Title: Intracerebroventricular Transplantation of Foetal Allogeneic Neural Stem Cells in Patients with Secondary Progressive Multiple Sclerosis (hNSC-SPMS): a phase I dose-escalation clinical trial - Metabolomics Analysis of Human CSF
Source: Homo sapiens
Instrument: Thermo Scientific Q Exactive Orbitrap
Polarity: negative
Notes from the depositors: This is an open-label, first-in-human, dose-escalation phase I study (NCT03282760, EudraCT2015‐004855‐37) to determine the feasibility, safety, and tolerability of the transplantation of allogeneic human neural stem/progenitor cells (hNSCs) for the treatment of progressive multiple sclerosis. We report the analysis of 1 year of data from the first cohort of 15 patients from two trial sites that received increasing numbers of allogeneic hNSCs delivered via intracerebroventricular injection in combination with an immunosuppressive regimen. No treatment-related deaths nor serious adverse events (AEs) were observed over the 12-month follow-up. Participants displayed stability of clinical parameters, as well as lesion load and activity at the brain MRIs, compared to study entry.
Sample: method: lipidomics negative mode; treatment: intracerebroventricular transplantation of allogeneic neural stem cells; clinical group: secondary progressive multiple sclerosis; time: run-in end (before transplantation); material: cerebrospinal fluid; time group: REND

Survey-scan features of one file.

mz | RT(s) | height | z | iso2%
702.337 | 255 | 7.8e3 | - | -
185.030 | 255 | 7.3e3 | - | -
643.577 | 256 | 9.8e3 | - | -
221.049 | 256 | 9.3e3 | - | -
279.164 | 256 | 9.2e3 | - | -
283.192 | 256 | 7.3e3 | - | -
391.192 | 256 | 7.2e3 | - | -
221.067 | 256 | 1.4e4 | - | -
300.044 | 256 | 9.2e3 | - | -
1098.958 | 257 | 1.1e4 | - | -
228.111 | 257 | 9.1e3 | - | -
203.990 | 257 | 8.4e3 | - | -
187.133 | 257 | 8.0e3 | - | -
343.192 | 257 | 1.8e4 | - | -
471.300 | 257 | 1.7e4 | - | -
991.836 | 257 | 1.0e4 | - | -
524.081 | 257 | 9.9e3 | - | -
179.991 | 257 | 7.2e3 | - | -
954.862 | 257 | 5.0e4 | 1 | -
443.243 | 257 | 2.4e4 | - | -
773.635 | 257 | 1.3e4 | - | -
215.129 | 257 | 1.0e4 | - | -
182.093 | 257 | 8.8e3 | - | -
1014.883 | 257 | 8.0e3 | - | -
239.077 | 258 | 5.2e4 | - | -
329.289 | 258 | 4.9e4 | 1 | -
467.287 | 258 | 3.6e4 | - | -
535.407 | 258 | 1.8e4 | - | -
1016.854 | 258 | 1.1e4 | - | -
702.543 | 258 | 9.8e3 | - | -
135.044 | 258 | 9.4e3 | - | -
375.294 | 258 | 5.8e4 | - | -
407.266 | 258 | 4.8e4 | - | -
312.173 | 258 | 2.1e4 | - | -
618.485 | 258 | 1.2e4 | - | -
331.019 | 258 | 1.1e4 | - | -
445.240 | 258 | 1.0e4 | - | -
475.384 | 258 | 7.7e3 | - | -
198.907 | 259 | 4.5e4 | - | -
171.888 | 259 | 2.8e4 | - | -
293.180 | 259 | 2.5e4 | - | -
594.376 | 259 | 1.2e4 | - | -
159.905 | 259 | 1.1e4 | - | -
179.071 | 259 | 1.0e4 | - | -
212.948 | 259 | 9.3e3 | - | -
288.031 | 259 | 6.8e4 | - | -
511.359 | 259 | 2.2e4 | 1 | -
454.172 | 259 | 1.3e4 | - | -
301.024 | 259 | 1.1e4 | - | -
548.425 | 259 | 1.1e4 | - | -
449.295 | 259 | 9.6e3 | - | -
673.099 | 259 | 9.0e3 | - | -
232.975 | 259 | 7.4e3 | - | -
1027.896 | 260 | 1.6e4 | 1 | -
200.129 | 260 | 8.8e3 | - | -
360.017 | 260 | 8.7e3 | - | -
130.888 | 260 | 8.1e3 | - | -
437.209 | 260 | 3.3e4 | - | -
581.141 | 260 | 8.1e3 | - | -
339.200 | 261 | 5.0e4 | - | -
477.214 | 261 | 3.5e4 | - | -
408.268 | 261 | 1.5e4 | - | -
306.201 | 261 | 1.2e4 | - | -
279.164 | 261 | 8.1e3 | - | -
184.927 | 261 | 7.8e4 | - | -
211.953 | 261 | 2.7e4 | - | -
510.365 | 261 | 2.2e4 | - | -
281.125 | 261 | 1.8e4 | - | -
534.355 | 261 | 1.3e4 | - | -
704.599 | 261 | 1.2e4 | - | -
357.014 | 261 | 1.1e4 | - | -
179.056 | 261 | 9.1e3 | - | -
189.861 | 261 | 7.8e3 | - | -
325.185 | 262 | 8.8e4 | - | -
309.175 | 262 | 1.2e4 | - | -
163.839 | 262 | 8.7e3 | - | -
448.065 | 262 | 1.2e4 | - | -
554.347 | 262 | 1.2e4 | - | -
207.139 | 262 | 9.4e3 | - | -
463.234 | 262 | 3.6e4 | - | -
365.164 | 262 | 1.6e4 | - | -
479.256 | 262 | 1.3e4 | - | -
680.551 | 262 | 1.3e4 | - | -
468.289 | 262 | 1.1e4 | - | -
859.708 | 262 | 1.0e4 | - | -
585.286 | 262 | 9.9e3 | - | -
243.180 | 262 | 8.9e3 | - | -
695.300 | 262 | 8.9e3 | - | -
171.066 | 262 | 7.9e3 | - | -
263.950 | 263 | 3.3e4 | - | -
572.113 | 263 | 1.7e4 | - | -
181.053 | 263 | 1.7e4 | - | -
478.217 | 263 | 1.3e4 | - | -
209.085 | 263 | 1.2e4 | - | -
365.219 | 263 | 1.1e4 | - | -
717.614 | 263 | 9.7e3 | - | -
197.154 | 263 | 7.7e3 | - | -
511.234 | 263 | 3.7e4 | - | -
1097.956 | 263 | 1.3e4 | - | -
357.142 | 263 | 1.2e4 | - | -
161.913 | 263 | 1.0e4 | - | -
208.109 | 263 | 9.8e3 | - | -
582.378 | 263 | 8.7e3 | - | -
191.082 | 263 | 8.4e3 | - | -
388.177 | 263 | 7.4e3 | - | -
501.088 | 264 | 1.4e4 | - | -
787.674 | 264 | 1.3e4 | - | -
282.252 | 264 | 1.2e4 | - | -
340.204 | 264 | 1.1e4 | - | -
231.143 | 264 | 9.4e3 | - | -
128.034 | 264 | 9.2e3 | - | -
306.939 | 264 | 8.9e3 | - | -
215.093 | 264 | 8.7e3 | - | -
131.070 | 264 | 8.6e3 | - | -
218.043 | 264 | 8.3e3 | - | -
647.130 | 264 | 1.3e4 | - | -
170.910 | 264 | 8.5e3 | - | -
164.839 | 264 | 6.9e3 | - | -
155.910 | 265 | 4.6e4 | - | -
157.907 | 265 | 3.9e4 | - | -
152.936 | 265 | 2.2e4 | - | -
154.933 | 265 | 1.8e4 | - | -
389.290 | 265 | 1.3e4 | - | -
162.842 | 265 | 9.8e3 | - | -
330.024 | 265 | 9.5e3 | - | -
425.054 | 265 | 9.5e3 | - | -
177.017 | 265 | 9.3e3 | - | -
490.254 | 265 | 8.2e3 | - | -
298.247 | 265 | 7.4e3 | - | -
305.023 | 265 | 4.8e4 | - | -
501.206 | 265 | 3.8e4 | - | -
166.993 | 265 | 3.3e4 | - | -
376.297 | 265 | 1.5e4 | - | -
512.237 | 265 | 1.3e4 | - | -
183.138 | 265 | 7.6e3 | - | -
403.001 | 265 | 1.7e4 | - | -
278.188 | 265 | 1.7e4 | - | -
302.148 | 265 | 1.6e4 | - | -
567.297 | 265 | 1.6e4 | - | -
551.033 | 265 | 1.4e4 | - | -
205.997 | 265 | 9.1e3 | - | -
438.827 | 265 | 6.8e3 | - | -
447.135 | 266 | 2.1e4 | - | -
418.196 | 266 | 1.4e4 | - | -
429.124 | 266 | 9.8e3 | - | -
174.954 | 266 | 9.4e3 | - | -
137.027 | 266 | 1.5e4 | - | -
243.900 | 266 | 1.4e4 | - | -
307.195 | 266 | 1.2e4 | - | -
285.271 | 266 | 1.2e4 | - | -
286.001 | 266 | 1.2e4 | - | -
702.337 | 266 | 1.2e4 | - | -
339.327 | 266 | 1.0e4 | - | -
209.093 | 266 | 1.0e4 | - | -
762.395 | 266 | 9.9e3 | - | -
235.974 | 267 | 5.9e4 | - | -
257.176 | 267 | 1.2e4 | - | -
241.119 | 267 | 1.0e4 | - | -
199.097 | 267 | 9.1e3 | - | -
173.989 | 267 | 8.5e3 | - | -
179.955 | 267 | 3.9e4 | - | -
305.216 | 267 | 2.2e4 | - | -
168.913 | 267 | 1.2e4 | - | -
299.007 | 267 | 1.1e4 | - | -
171.066 | 267 | 1.0e4 | - | -
298.157 | 267 | 8.4e3 | - | -
347.974 | 267 | 8.3e3 | - | -
376.185 | 268 | 1.8e4 | - | -
397.245 | 268 | 1.7e4 | - | -
524.112 | 268 | 1.7e4 | - | -
655.160 | 268 | 1.2e4 | - | -
214.189 | 268 | 9.8e3 | - | -
453.272 | 268 | 9.6e3 | - | -
206.974 | 268 | 3.4e4 | - | -
485.004 | 268 | 1.3e4 | - | -
371.157 | 268 | 1.2e4 | - | -
596.122 | 268 | 1.0e4 | - | -
321.051 | 268 | 1.0e4 | - | -
186.924 | 268 | 1.0e4 | - | -
374.993 | 268 | 9.8e3 | - | -
165.837 | 268 | 9.7e3 | - | -
526.253 | 269 | 6.5e4 | 1 | -
414.159 | 269 | 1.6e4 | - | -
247.014 | 269 | 1.0e4 | - | -
320.998 | 269 | 9.0e3 | - | -
243.197 | 269 | 8.7e3 | - | -
289.033 | 269 | 8.5e3 | - | -
227.129 | 269 | 7.4e3 | - | -
422.191 | 269 | 3.7e4 | - | -
469.030 | 269 | 2.1e4 | - | -
181.952 | 269 | 2.0e4 | - | -
326.188 | 269 | 1.9e4 | - | -
200.904 | 269 | 1.6e4 | - | -
519.297 | 269 | 1.6e4 | - | -
502.209 | 269 | 1.4e4 | - | -
196.842 | 269 | 1.3e4 | - | -
292.026 | 269 | 1.0e4 | - | -
306.939 | 269 | 1.0e4 | - | -
445.240 | 269 | 9.8e3 | - | -
206.093 | 269 | 9.1e3 | - | -
497.168 | 269 | 8.3e3 | - | -
719.345 | 269 | 1.9e4 | - | -
464.238 | 269 | 1.2e4 | - | -
367.359 | 269 | 8.4e3 | - | -
177.103 | 269 | 7.8e3 | - | -
284.162 | 269 | 7.7e3 | - | -
219.845 | 269 | 6.8e3 | - | -
265.148 | 270 | 6.0e4 | - | -
413.155 | 270 | 5.8e4 | - | -
417.193 | 270 | 4.5e4 | - | -
225.926 | 270 | 4.3e4 | - | -
438.177 | 270 | 1.4e4 | - | -
331.997 | 270 | 9.1e3 | - | -
495.216 | 270 | 7.9e3 | - | -
773.634 | 270 | 7.7e3 | - | -
164.839 | 270 | 6.6e3 | - | -
239.159 | 270 | 1.3e4 | - | -
581.141 | 270 | 9.3e3 | - | -
185.927 | 270 | 8.2e3 | - | -
205.159 | 270 | 8.1e3 | - | -
618.485 | 270 | 7.7e3 | - | -
673.099 | 270 | 7.5e3 | - | -
301.024 | 271 | 1.0e4 | - | -
267.233 | 271 | 7.8e3 | - | -
375.182 | 271 | 6.9e4 | - | -
387.027 | 271 | 4.2e4 | - | -
297.153 | 271 | 4.1e4 | - | -
567.007 | 271 | 1.6e4 | - | -
225.186 | 271 | 1.0e4 | - | -
241.156 | 271 | 8.3e3 | - | -
277.185 | 272 | 9.6e4 | - | -
478.253 | 272 | 6.2e4 | - | -
425.277 | 272 | 1.1e4 | - | -
582.378 | 272 | 9.6e3 | - | -
353.201 | 272 | 9.2e3 | - | -
167.019 | 272 | 8.9e3 | - | -
585.286 | 272 | 8.9e3 | - | -
200.129 | 272 | 8.7e3 | - | -
747.137 | 272 | 8.5e3 | - | -
236.985 | 272 | 1.5e4 | - | -
503.202 | 272 | 1.3e4 | - | -
306.201 | 272 | 9.8e3 | - | -
257.819 | 272 | 8.0e3 | - | -
454.209 | 272 | 1.1e4 | - | -
391.192 | 272 | 9.9e3 | - | -
279.164 | 272 | 9.1e3 | - | -
683.323 | 272 | 8.2e3 | - | -
311.169 | 273 | 9.3e4 | - | -
489.250 | 273 | 2.4e4 | - | -
299.259 | 273 | 1.5e4 | - | -
165.058 | 273 | 1.5e4 | - | -
385.173 | 273 | 9.5e3 | - | -
126.055 | 273 | 8.6e3 | - | -
242.176 | 273 | 6.2e4 | - | -
183.930 | 273 | 2.1e4 | - | -
701.334 | 273 | 2.0e4 | - | -
391.306 | 273 | 1.3e4 | - | -
455.202 | 274 | 1.3e4 | - | -
185.927 | 274 | 8.9e3 | - | -
330.292 | 274 | 8.0e3 | - | -
453.271 | 274 | 7.9e3 | - | -
649.010 | 274 | 9.7e3 | - | -
171.077 | 274 | 9.6e3 | - | -
208.109 | 274 | 8.6e3 | - | -
139.006 | 275 | 4.3e4 | - | -
223.377 | 275 | 1.5e4 | - | -
155.070 | 275 | 8.0e3 | - | -
194.093 | 275 | 7.0e3 | - | -
273.979 | 275 | 2.6e4 | - | -
455.166 | 275 | 1.6e4 | - | -
647.129 | 275 | 1.1e4 | - | -
279.233 | 275 | 1.1e4 | - | -
374.993 | 275 | 9.1e3 | - | -
207.139 | 275 | 8.8e3 | - | -
247.014 | 275 | 8.6e3 | - | -
292.204 | 276 | 1.4e4 | - | -
298.157 | 276 | 8.3e3 | - | -
182.093 | 276 | 6.3e3 | - | -
453.206 | 276 | 3.5e4 | - | -
265.947 | 276 | 1.3e4 | - | -
618.485 | 276 | 8.3e3 | - | -
743.381 | 276 | 8.2e3 | - | -
388.177 | 276 | 8.1e3 | - | -
187.108 | 276 | 7.7e3 | - | -
497.168 | 277 | 9.6e3 | - | -
213.113 | 277 | 7.1e3 | - | -
412.162 | 277 | 4.4e4 | - | -
227.108 | 277 | 4.4e4 | 1 | -
453.169 | 277 | 4.1e4 | - | -
241.119 | 277 | 9.1e3 | - | -
775.371 | 277 | 8.9e3 | - | -
761.391 | 278 | 1.7e4 | 1 | -
243.180 | 278 | 1.1e4 | - | -
159.102 | 278 | 9.6e3 | - | -
145.086 | 278 | 8.5e3 | - | -
383.229 | 278 | 8.0e3 | - | -
165.837 | 278 | 7.9e3 | - | -
250.145 | 278 | 7.2e3 | - | -
301.145 | 278 | 6.7e4 | - | -
126.904 | 278 | 3.4e4 | - | -
649.010 | 278 | 8.7e3 | - | -
232.975 | 278 | 8.6e3 | - | -
187.133 | 279 | 9.0e3 | - | -
223.109 | 279 | 8.2e3 | - | -
291.200 | 279 | 6.2e4 | - | -
290.969 | 279 | 1.2e4 | - | -
289.033 | 279 | 8.5e3 | - | -
179.991 | 279 | 6.9e3 | - | -
173.885 | 279 | 1.7e4 | - | -
205.090 | 279 | 1.5e4 | - | -
702.337 | 279 | 8.9e3 | - | -
170.910 | 279 | 8.2e3 | - | -
283.228 | 280 | 1.0e4 | - | -
359.150 | 281 | 1.2e4 | - | -
195.933 | 282 | 2.4e4 | - | -
205.961 | 282 | 2.4e4 | - | -
194.955 | 282 | 2.4e4 | - | -
320.955 | 282 | 2.1e4 | - | -
178.942 | 282 | 2.1e4 | - | -
222.952 | 282 | 1.5e4 | - | -
164.962 | 282 | 1.5e4 | - | -
232.998 | 282 | 8.8e3 | - | -
197.930 | 282 | 8.6e3 | - | -
176.980 | 282 | 9.0e4 | 1 | 51
192.958 | 282 | 6.7e4 | - | -
204.000 | 282 | 6.6e4 | - | -
224.033 | 282 | 4.1e4 | - | -
162.965 | 282 | 3.5e4 | - | -
315.007 | 282 | 3.4e4 | - | -
330.984 | 282 | 3.3e4 | - | -
189.984 | 282 | 3.0e4 | - | -
174.992 | 282 | 2.2e4 | - | -
360.977 | 282 | 1.9e4 | - | -
304.978 | 282 | 1.9e4 | - | -
334.971 | 282 | 1.9e4 | - | -
279.040 | 282 | 1.4e4 | - | -
331.997 | 282 | 1.4e4 | - | -
361.990 | 282 | 1.3e4 | - | -
320.991 | 282 | 1.2e4 | - | -
192.994 | 282 | 1.2e4 | - | -
347.974 | 282 | 1.1e4 | - | -
434.219 | 282 | 1.1e4 | - | -
346.012 | 282 | 1.1e4 | - | -
306.939 | 282 | 1.0e4 | - | -
317.004 | 282 | 1.0e4 | - | -
300.990 | 282 | 9.4e3 | - | -
329.022 | 282 | 8.8e4 | 1 | 31
345.000 | 282 | 7.8e4 | 1 | 12
189.007 | 282 | 6.5e4 | - | -
219.977 | 282 | 4.6e4 | - | -
188.010 | 282 | 4.3e4 | 1 | -
157.035 | 282 | 4.1e4 | - | -
159.014 | 282 | 3.7e4 | - | -
379.004 | 282 | 3.3e4 | 1 | -
220.996 | 282 | 3.3e4 | - | -
374.993 | 282 | 2.8e4 | - | -
364.989 | 282 | 2.6e4 | - | -
171.014 | 282 | 1.7e4 | - | -
224.974 | 282 | 1.6e4 | - | -
212.948 | 282 | 1.6e4 | - | -
247.014 | 282 | 1.4e4 | - | -
222.977 | 283 | 6.5e4 | - | -
238.990 | 283 | 5.0e4 | - | -
237.992 | 283 | 4.3e4 | - | -
194.981 | 283 | 3.1e4 | - | -
284.991 | 283 | 2.6e4 | - | -
254.949 | 283 | 2.4e4 | - | -
254.998 | 283 | 2.2e4 | - | -
425.041 | 283 | 2.1e4 | - | -
441.018 | 283 | 1.7e4 | - | -
341.110 | 283 | 1.4e4 | - | -
394.982 | 283 | 1.4e4 | - | -
279.076 | 283 | 1.3e4 | - | -
427.003 | 283 | 1.1e4 | - | -
258.984 | 283 | 1.0e4 | - | -
259.122 | 283 | 1.0e4 | - | -
747.137 | 283 | 9.3e3 | - | -
269.013 | 283 | 8.5e4 | - | -
299.007 | 283 | 4.7e4 | - | -
318.994 | 283 | 3.1e4 | - | -
400.999 | 283 | 3.0e4 | - | -
178.950 | 283 | 2.9e4 | - | -
351.017 | 283 | 2.8e4 | - | -
303.023 | 283 | 2.4e4 | - | -
386.983 | 283 | 2.4e4 | - | -
289.007 | 283 | 2.1e4 | - | -
243.953 | 283 | 2.0e4 | - | -
196.994 | 283 | 1.4e4 | - | -
141.052 | 284 | 4.5e4 | - | -
365.032 | 284 | 4.3e4 | - | -
238.892 | 284 | 4.2e4 | - | -
200.945 | 284 | 2.9e4 | - | -
127.000 | 284 | 2.9e4 | - | -
260.954 | 284 | 2.8e4 | - | -
325.017 | 284 | 2.6e4 | - | -
161.010 | 284 | 2.6e4 | - | -
291.008 | 284 | 2.5e4 | - | -
311.002 | 284 | 2.3e4 | - | -
260.874 | 284 | 2.2e4 | - | -
172.957 | 284 | 1.9e4 | - | -
